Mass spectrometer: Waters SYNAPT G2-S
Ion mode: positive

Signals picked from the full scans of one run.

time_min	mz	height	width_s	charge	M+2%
0.12	322.1800	3.3e2	8	-	-
0.16	565.5183	3.5e2	6	-	-
0.21	184.8849	7.0e2	7	-	-
0.21	121.0758	6.3e2	7	-	-
0.21	378.2599	2.9e2	7	-	-
0.23	71.9407	7.9e2	9	-	-
0.23	220.1543	6.1e2	4	-	-
0.23	180.1115	5.9e2	7	-	-
0.23	145.1009	3.2e2	9	-	-
0.24	137.0933	6.0e2	6	-	-
0.31	106.0044	8.8e3	8	-	-
0.31	104.0087	7.3e3	9	-	-
0.31	147.0310	5.4e3	3	-	-
0.31	181.9856	4.5e3	5	-	-
0.33	158.0964	7.5e3	6	-	-
0.33	229.1407	6.2e3	8	-	-
0.33	445.2664	5.2e3	10	-	-
0.33	307.0958	3.8e3	5	-	-
0.36	708.5602	2.7e4	9	1	12
0.36	664.5344	2.1e4	9	1	-
0.36	615.4519	1.9e4	8	2	-
0.36	571.4259	1.8e4	8	2	-
0.36	659.4785	1.7e4	8	2	-
0.36	848.5131	1.7e4	8	1	-
0.36	214.9172	1.7e4	6	-	-
0.36	637.4664	1.6e4	7	2	-
0.36	593.4395	1.6e4	8	2	-
0.36	616.4592	1.6e4	7	1	-
0.36	760.4607	1.6e4	8	1	-
0.36	892.5393	1.6e4	8	1	-
0.36	840.6386	1.5e4	9	1	-
0.36	660.4855	1.4e4	8	1	-
0.36	105.0699	1.3e4	8	-	-
0.36	703.5043	1.3e4	8	2	-
0.36	716.4351	1.2e4	7	1	-
0.36	681.4924	1.2e4	8	2	-
0.36	704.5117	1.2e4	8	1	-
0.36	744.4494	1.2e4	7	1	-
0.36	527.3985	1.2e4	8	2	-
0.36	788.4762	1.2e4	7	1	-
0.36	520.3315	1.2e4	8	-	-
0.36	565.3533	1.1e4	8	2	-
0.36	549.4131	1.1e4	8	2	-
0.36	564.3577	1.1e4	7	-	-
0.36	570.4199	1.1e4	9	-	-
0.36	528.4080	1.1e4	8	1	-
0.36	609.3812	1.0e4	7	2	-
0.36	543.3379	1.0e4	8	2	-
0.36	620.5080	9.9e3	10	1	-
0.36	884.6648	9.8e3	10	1	-
0.36	521.3277	9.6e3	8	2	-
0.36	614.4462	9.5e3	8	-	-
0.36	367.2034	9.4e3	6	-	-
0.36	526.3937	9.3e3	7	-	-
0.36	864.5233	9.2e3	7	1	-
0.36	639.3959	8.9e3	9	-	-
0.36	678.4769	8.7e3	8	1	-
0.36	638.3903	8.7e3	8	-	-
0.36	908.5494	8.4e3	8	1	-
0.36	634.4506	8.2e3	8	1	-
0.36	587.3634	8.2e3	8	2	-
0.36	601.4379	8.2e3	8	2	-
0.36	667.4768	8.1e3	7	2	-
0.36	656.3962	8.1e3	8	1	-
0.36	816.6382	8.0e3	8	1	-
0.36	595.3710	8.0e3	8	-	-
0.36	645.4638	8.0e3	8	2	-
0.36	432.2794	7.9e3	7	-	-
0.36	590.4250	7.8e3	8	1	-
0.36	579.4251	7.7e3	9	2	-
0.36	623.4507	7.7e3	8	2	-
0.36	84.9598	7.7e3	9	-	-
0.36	952.5759	7.5e3	8	1	-
0.36	658.4715	7.3e3	8	-	-
0.36	535.3318	7.2e3	7	-	-
0.36	725.5182	6.9e3	8	2	-
0.36	551.3450	6.9e3	8	-	-
0.36	772.6119	6.8e3	9	-	-
0.36	920.5547	6.8e3	9	1	-
0.36	499.3117	6.7e3	8	-	-
0.36	557.4121	6.7e3	8	-	-
0.36	653.4070	6.7e3	9	-	-
0.36	631.3901	6.3e3	9	2	-
0.36	496.8750	6.3e3	8	2	-
0.36	230.8896	6.3e3	5	-	-
0.36	557.3458	6.2e3	9	-	-
0.36	617.3827	6.2e3	8	2	-
0.36	546.3986	6.2e3	8	-	-
0.36	513.3197	6.1e3	8	-	-
0.36	689.4903	6.1e3	9	2	-
0.36	573.3564	6.0e3	8	-	-
0.36	562.9138	5.9e3	10	2	-
0.36	904.6902	5.9e3	8	-	-
0.36	696.4353	5.8e3	8	1	-
0.36	550.3415	5.7e3	7	-	-
0.36	776.4706	5.7e3	8	1	-
0.36	304.3011	5.7e3	9	-	-
0.36	682.4201	5.7e3	8	-	-
0.36	505.3875	5.6e3	8	-	-
0.36	518.8877	5.5e3	9	2	-
